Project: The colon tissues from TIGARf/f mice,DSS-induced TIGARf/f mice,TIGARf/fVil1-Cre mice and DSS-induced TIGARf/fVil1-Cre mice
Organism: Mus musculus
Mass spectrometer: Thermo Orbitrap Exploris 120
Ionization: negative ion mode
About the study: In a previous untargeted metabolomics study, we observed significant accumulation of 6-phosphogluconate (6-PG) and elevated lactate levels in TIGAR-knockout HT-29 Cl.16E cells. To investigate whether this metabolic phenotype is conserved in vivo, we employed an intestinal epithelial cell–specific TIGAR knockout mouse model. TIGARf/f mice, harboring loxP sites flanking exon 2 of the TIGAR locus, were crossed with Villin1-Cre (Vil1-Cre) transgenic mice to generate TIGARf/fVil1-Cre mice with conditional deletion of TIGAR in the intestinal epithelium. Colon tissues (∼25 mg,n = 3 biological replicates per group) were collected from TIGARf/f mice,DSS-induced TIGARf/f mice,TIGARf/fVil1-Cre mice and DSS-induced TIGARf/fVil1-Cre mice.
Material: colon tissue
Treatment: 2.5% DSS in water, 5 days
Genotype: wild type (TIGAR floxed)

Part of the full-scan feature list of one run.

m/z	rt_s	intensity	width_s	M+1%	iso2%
364.2100	69	1.0e6	1	-	-
377.2093	69	9.1e5	2	-	-
375.2206	69	8.3e5	1	-	-
344.2199	69	8.2e5	1	-	-
223.1339	69	5.5e5	1	-	-
160.9355	69	2.2e5	3	-	-
223.1705	69	7.8e5	2	-	-
549.3196	69	5.1e5	4	-	-
307.2277	69	5.0e5	1	-	-
392.2200	69	5.0e5	1	-	-
478.3651	69	3.3e5	2	-	-
687.4571	69	7.9e5	2	-	-
393.2273	69	6.2e5	1	-	-
224.1419	69	5.2e5	1	-	-
425.2093	69	5.1e5	2	-	-
621.4289	69	4.6e5	1	-	-
182.0459	69	3.2e5	2	-	-
617.4644	69	2.5e5	2	-	-
405.2277	69	1.1e6	1	-	-
498.3546	69	8.0e5	3	-	-
375.2567	69	5.4e5	2	-	-
325.2171	69	4.0e5	1	-	-
461.2935	69	3.7e5	2	-	-
336.1950	69	2.9e5	1	-	-
555.4392	70	8.4e5	1	-	-
713.5720	70	6.9e5	1	-	-
359.2203	70	5.9e5	2	-	-
432.1926	70	5.1e5	1	-	-
607.5013	70	4.6e5	3	-	-
609.4416	70	4.3e5	1	-	-
312.1722	70	4.2e5	2	-	-
393.2668	70	4.0e5	1	-	-
691.5985	70	3.3e5	1	-	-
265.2174	70	3.0e5	1	-	-
271.0607	70	9.7e5	2	-	-
631.4316	70	9.5e5	1	29	-
685.4320	70	8.2e5	1	-	-
422.2131	70	6.5e5	2	-	-
697.4603	70	6.1e5	1	-	-
356.1836	70	3.7e5	1	-	-
518.3575	70	3.7e5	2	-	-
893.6793	70	3.3e5	1	-	-
613.4419	70	2.9e5	1	-	-
313.1917	70	6.7e5	2	-	-
519.4391	70	5.1e5	1	-	-
431.1940	70	2.6e5	1	-	-
489.2127	71	7.4e5	4	-	-
135.0449	71	6.0e5	2	-	-
413.2213	71	5.2e5	1	-	-
491.3223	71	4.4e5	1	-	-
346.1765	71	3.4e5	1	-	-
225.9267	71	3.4e5	9	-	-
239.0597	71	1.9e5	14	-	-
472.1972	71	1.7e5	1	-	-
172.0642	71	1.1e6	2	-	-
269.0456	71	7.3e5	1	-	-
239.2017	71	5.6e5	2	-	-
119.9470	71	4.6e5	11	-	-
159.0563	71	4.1e5	1	-	-
171.1027	71	3.8e5	2	-	-
501.2420	71	3.6e5	2	-	-
290.0894	71	2.3e5	1	-	-
236.0821	71	2.2e5	1	-	-
155.0098	71	2.1e5	1	-	-
313.2747	71	2.0e5	1	-	-
517.2158	71	1.6e5	1	-	-
102.0098	71	1.6e5	11	-	-
332.2263	71	1.5e5	1	-	-
173.0719	71	1.5e5	1	-	-
325.2747	71	1.3e5	1	-	-
505.4232	71	6.0e5	1	-	-
359.2367	71	5.8e5	1	-	-
467.3488	71	3.0e5	13	-	-
301.1660	71	2.2e5	13	-	-
361.1322	71	8.6e5	2	23	-
166.0146	71	4.5e5	2	-	-
587.4268	71	4.0e5	1	-	-
321.1741	71	3.8e5	1	-	-
323.1897	71	2.8e5	1	-	-
442.1384	71	2.5e5	1	-	-
312.1802	72	6.5e5	1	-	-
165.0669	72	5.8e5	2	-	-
292.1895	72	5.3e5	2	-	-
477.3919	72	5.2e5	1	-	-
473.2110	72	4.8e5	1	23	-
138.0197	72	3.5e5	8	-	-
559.3958	72	3.3e5	1	-	-
255.0662	72	3.0e5	1	-	-
319.2280	72	2.8e5	3	-	-
285.1605	72	2.1e5	1	-	-
394.1819	72	2.0e5	1	-	-
311.2593	72	1.8e5	2	-	-
555.2137	72	1.7e5	1	-	-
385.1897	72	1.7e5	2	-	-
407.1850	72	1.6e5	3	-	-
403.1628	72	1.3e5	1	-	-
307.1892	72	7.3e5	2	20	-
337.0388	72	3.4e5	2	-	-
172.9579	72	1.9e5	10	-	-
489.1852	72	1.7e5	1	-	-
259.0724	72	3.8e5	2	-	-
531.3328	72	1.6e5	2	-	-
389.1918	72	1.5e5	1	-	-
154.0510	72	1.3e5	1	-	-
379.2460	73	2.2e5	3	22	-
345.2209	73	1.6e5	1	-	-
411.3173	73	1.5e5	11	-	-
496.3837	73	1.5e5	14	-	-
221.0560	73	1.3e5	1	-	-
115.0401	73	8.3e5	2	-	-
519.3690	73	7.1e5	2	36	-
333.0075	73	5.6e5	2	16	-
331.1892	73	5.2e5	1	23	-
295.1893	73	3.8e5	2	-	-
735.3045	73	1.8e5	2	-	-
502.3534	73	1.7e5	1	33	-
116.9725	73	1.6e5	10	-	-
296.2313	73	1.4e5	4	-	-
429.1915	73	2.4e5	2	-	-
217.0171	73	2.3e5	2	-	-
239.0325	73	2.1e5	2	-	-
454.2919	73	1.7e5	2	-	-
343.2273	73	1.3e5	2	-	-
305.1734	73	7.2e5	2	19	-
369.2754	73	1.8e5	2	-	-
285.0993	73	1.8e5	2	-	-
163.0149	73	1.3e5	1	-	-
481.2989	73	1.3e5	2	-	-
211.1704	74	1.4e5	4	-	-
379.2961	74	1.3e5	10	30	-
201.0669	74	8.5e5	2	11	-
439.3174	74	2.4e5	14	29	-
317.9902	74	1.5e5	1	-	-
284.1480	74	3.4e5	2	-	-
355.3212	74	2.3e5	2	21	-
264.1582	74	2.2e5	1	-	-
435.3589	74	1.7e5	12	-	-
527.1827	74	1.6e5	2	-	-
341.1787	74	1.5e5	4	-	-
283.2278	74	1.4e5	2	-	-
357.1591	74	1.3e5	1	-	-
363.1759	75	6.1e5	1	19	-
247.1703	75	2.3e5	2	-	-
505.2076	75	1.4e5	2	-	-
491.3374	75	6.5e5	2	34	-
84.9512	75	5.2e5	2	-	-
215.0462	75	2.5e5	2	-	-
94.9654	75	1.7e5	4	-	-
168.0302	75	1.5e5	4	-	-
483.3132	75	1.4e5	2	-	-
188.0352	75	1.3e5	2	-	-
445.1865	75	8.0e5	3	29	-
317.1904	75	7.9e5	2	12	-
290.1795	75	3.8e5	2	-	-
401.8982	75	1.7e5	9	-	-
221.0490	75	1.6e5	2	-	-
225.9945	75	1.3e5	8	-	-
519.3690	75	6.9e5	2	31	-
149.0609	75	4.3e5	5	-	-
427.2075	75	3.5e5	2	26	-
199.9966	75	3.5e5	3	-	-
429.2620	75	2.8e5	2	-	-
502.3533	75	1.9e5	2	31	-
459.3477	75	1.6e5	2	-	-
345.2041	76	1.1e6	2	18	-
197.1547	76	1.1e6	2	14	-
405.2257	76	6.6e5	1	23	-
351.2148	76	2.9e5	2	-	-
408.2004	76	2.5e5	2	-	-
279.1578	76	2.5e5	2	-	-
361.1774	76	1.6e5	1	-	-
531.3325	76	1.6e5	2	-	-
397.2566	76	1.3e5	2	-	-
315.2541	76	4.8e5	2	23	-
396.2667	76	2.0e5	2	-	-
279.1966	76	7.3e5	1	20	-
160.0405	76	6.7e5	2	8	-
207.0121	76	6.6e5	2	-	-
267.1578	76	6.4e5	2	-	-
223.0200	76	4.9e5	9	-	-
345.2428	76	3.9e5	2	-	-
231.9435	76	3.7e5	10	-	-
533.3845	76	1.4e5	2	-	-
327.1633	76	1.4e5	4	-	-
381.1654	76	9.2e5	1	22	-
362.1579	76	3.6e5	1	-	-
178.9954	76	3.5e5	2	-	-
180.0305	76	3.2e5	2	-	-
247.8922	76	1.9e5	10	-	-
151.9846	76	1.8e5	1	-	-
463.1687	76	1.5e5	2	-	-
299.1628	77	7.5e5	2	21	-
315.1368	77	3.4e5	1	-	-
397.1395	77	2.8e5	1	-	-
217.8783	77	2.0e5	11	-	-
523.1899	77	1.4e5	1	-	-
225.1108	77	6.0e5	2	13	-
244.8971	77	5.1e5	11	16	-
198.9042	77	3.6e5	11	-	-
223.1703	77	2.8e5	2	-	-
227.0938	77	2.6e5	5	-	-
171.8853	77	2.3e5	12	-	-
299.0062	77	2.3e5	10	-	-
217.0617	77	2.2e5	2	-	-
267.1238	77	2.1e5	4	-	-
144.0455	77	1.4e5	3	-	-
323.2593	78	8.9e5	2	23	-
305.0231	78	6.6e5	8	-	-
362.1715	78	3.8e5	1	-	-
387.0256	78	3.7e5	8	14	-
308.1901	78	2.3e5	1	-	-
469.0289	78	1.7e5	8	-	-
405.2622	78	1.5e5	1	-	-
301.2174	78	3.2e5	3	-	-
253.0507	78	6.6e5	2	13	-
289.1591	78	3.0e5	1	-	-
335.1464	78	2.8e5	2	-	-
335.2205	78	2.6e5	2	-	-
262.1483	78	2.6e5	1	-	-
275.0673	78	1.6e5	6	-	-
143.9915	78	5.8e5	11	-	-
248.0677	78	2.5e5	2	-	-
403.2470	78	2.5e5	2	-	-
417.1479	78	1.9e5	1	-	-
261.0882	78	1.5e5	2	-	-
256.1167	78	1.3e5	1	-	-
472.3466	79	6.6e5	2	31	-
345.2431	79	4.1e5	1	28	-
381.2619	79	2.8e5	3	22	-
275.2016	79	2.1e5	1	-	-
189.0669	79	1.1e6	1	13	-
629.5149	79	5.8e5	2	53	-
369.2255	79	3.2e5	3	-	-
155.1078	79	2.4e5	2	-	-
151.0513	79	2.3e5	2	-	-
224.1656	79	1.8e5	2	-	-
711.5191	79	1.8e5	1	-	-
725.5032	79	1.6e5	1	-	-
689.5359	79	1.5e5	1	-	-
178.0509	79	1.4e5	5	-	-
190.8592	79	1.3e5	10	-	-
287.2228	79	5.5e5	2	18	-
307.2279	79	5.0e5	2	19	-
352.2157	79	1.5e5	1	-	-
735.4951	79	1.3e5	2	-	-
446.3307	80	6.8e5	1	21	-
483.2340	80	4.5e5	2	27	-
404.2049	80	4.1e5	2	27	-
733.4814	80	3.4e5	1	44	-
466.2991	80	2.8e5	1	-	-
417.2049	80	2.0e5	1	-	-
471.3334	80	1.9e5	2	-	-
425.2308	80	1.9e5	2	-	-
459.2338	80	1.9e5	2	-	-
436.2524	80	1.3e5	3	-	-
170.8332	80	1.3e5	10	-	-
248.1326	80	1.1e6	1	-	-
377.2303	80	1.0e6	2	27	-
196.0251	80	9.0e5	1	-	-
275.1434	80	8.0e5	1	12	-
96.1677	80	6.0e5	1	-	-
444.3150	80	5.3e5	2	35	-
241.1809	80	2.7e5	4	-	-
380.2048	80	2.1e5	2	-	-
167.1077	80	1.7e5	2	-	-
273.1860	80	4.9e5	1	-	-
199.0071	80	4.1e5	1	-	-
183.1390	80	3.1e5	3	-	-
244.0728	80	1.7e5	1	-	-
229.1960	80	1.5e5	1	-	-
418.2992	80	9.7e5	1	23	-
293.2122	80	5.2e5	3	-	-
709.4813	80	4.4e5	2	54	-
241.1446	80	3.7e5	2	-	-
457.2741	80	3.7e5	1	-	-
321.1298	80	3.7e5	1	-	-
317.2122	80	3.2e5	2	-	-
242.1011	80	2.8e5	1	-	-
403.1323	80	2.7e5	1	-	-
315.1127	80	2.0e5	1	-	-
438.2680	80	1.8e5	1	-	-
250.1537	80	1.7e5	2	-	-
547.3277	80	1.6e5	2	-	-
117.9287	81	6.2e5	24	-	-
416.2836	81	3.6e5	1	-	-
379.2464	81	2.6e5	4	-	-
255.1004	81	2.4e5	1	-	-
251.1287	81	2.4e5	4	-	-
711.4939	81	2.2e5	1	-	-
222.1112	81	2.2e5	1	-	-
785.5231	81	1.9e5	1	-	-
455.2587	81	1.7e5	1	-	-
118.9269	81	1.7e5	15	-	-
171.0775	81	1.3e5	2	-	-
315.1965	81	8.8e5	1	22	-
412.2526	81	5.7e5	1	-	-
950.4723	81	3.5e5	2	58	-
276.0513	81	3.1e5	3	-	-
1029.5076	81	2.5e5	3	70	-
381.2306	81	1.4e5	10	-	-
134.8947	81	1.0e6	3	-	-
235.1703	81	8.9e5	1	-	-
90.8342	81	8.0e5	1	-	-
923.5064	81	7.4e5	3	65	-
432.2212	81	5.0e5	1	26	-
470.3246	81	4.2e5	4	-	-
685.4807	81	3.8e5	1	-	-
963.4783	81	3.2e5	2	54	-
234.0408	81	3.1e5	5	-	-
191.1805	81	2.7e5	1	-	-
252.1242	81	2.4e5	1	-	-
417.3216	81	2.1e5	13	-	-
260.0565	81	1.9e5	3	-	-
224.0564	81	1.7e5	8	-	-
159.9391	81	1.7e5	13	-	-
926.4766	81	1.6e5	1	-	-
317.1396	81	1.6e5	14	-	-
114.9493	81	1.5e5	14	-	-
514.3496	81	1.5e5	3	-	-
135.8948	81	1.3e5	2	-	-
90.9458	82	8.6e5	1	-	-
91.0582	82	6.4e5	1	-	-
169.1234	82	5.4e5	1	-	-
93.6125	82	5.4e5	2	-	-
96.3916	82	4.9e5	2	-	-
267.1238	82	4.2e5	2	-	-
951.5342	82	3.7e5	3	48	-
96.5032	82	3.0e5	2	-	-
96.6156	82	2.9e5	2	-	-
499.3582	82	2.5e5	3	-	-
965.4265	82	2.4e5	2	68	-
312.1719	82	2.3e5	12	-	-
96.7271	82	1.8e5	2	-	-
486.3184	82	1.8e5	3	-	-
273.1496	82	1.4e5	4	-	-
941.4275	82	1.4e5	1	-	-
216.3784	82	1.4e5	1	-	-
93.5010	82	9.5e5	2	-	-
557.4576	82	9.3e5	2	42	-
559.4732	82	6.7e5	2	40	-
281.2122	82	5.8e5	1	18	-
93.7250	82	3.4e5	2	-	-
353.2304	82	3.1e5	2	-	-
863.4868	82	2.8e5	2	69	-
442.2919	82	2.7e5	3	-	-
917.4278	82	2.6e5	1	-	-
620.4528	82	2.6e5	2	-	-
641.0904	82	2.1e5	9	-	-
93.8365	82	1.9e5	2	-	-
167.1441	82	1.7e5	7	-	-
561.4876	82	1.6e5	2	-	-
250.1448	82	1.5e5	17	-	-
398.2332	82	1.3e5	4	-	-
901.5195	82	8.0e5	2	41	28
235.1374	82	7.6e5	1	-	-
176.0353	82	6.7e5	3	-	-
112.9856	82	6.7e5	10	-	-
461.3765	82	5.8e5	2	-	-
360.2208	82	5.1e5	1	-	-
91.1698	82	4.5e5	2	-	-
447.3609	82	4.2e5	2	-	-
505.2078	82	4.0e5	3	-	-
119.9761	82	2.6e5	3	-	-
508.1824	82	2.6e5	1	-	-
181.1598	82	2.3e5	1	-	-
91.2822	82	2.1e5	2	-	-
274.1119	82	2.0e5	2	-	-
787.4547	82	1.6e5	2	-	-
473.2827	82	1.3e5	12	-	-
242.9853	82	1.3e5	9	-	-
384.2206	82	1.3e5	1	-	-
88.1677	82	8.1e5	2	-	-
250.0755	82	6.9e5	1	-	-
203.0872	82	6.3e5	3	-	-
166.0146	82	4.6e5	3	-	-
538.4111	82	4.5e5	1	-	-
88.2791	82	4.2e5	2	-	-
233.1546	82	3.7e5	3	-	-
248.1656	82	3.2e5	1	-	-
88.3916	82	2.8e5	2	-	-
245.0568	82	2.6e5	7	-	-
239.1652	82	2.5e5	2	-	-
227.1653	82	2.5e5	4	-	-
555.4417	82	2.5e5	2	-	-
789.4687	82	1.9e5	2	-	-
981.5073	82	1.7e5	2	-	-
881.4963	82	1.5e5	2	-	-
88.5030	82	1.4e5	1	-	-
166.9937	82	1.4e5	16	-	-
85.5009	83	9.4e5	1	-	-
333.2072	83	9.3e5	1	-	-
273.1344	83	8.1e5	1	-	-
745.5002	83	7.7e5	1	-	-
875.5052	83	6.7e5	2	56	-
653.5150	83	6.4e5	1	56	-
225.1108	83	6.3e5	2	-	-
213.1496	83	6.3e5	2	-	-
462.3258	83	6.0e5	1	-	-
789.5072	83	5.9e5	5	-	-
85.6124	83	4.3e5	1	-	-
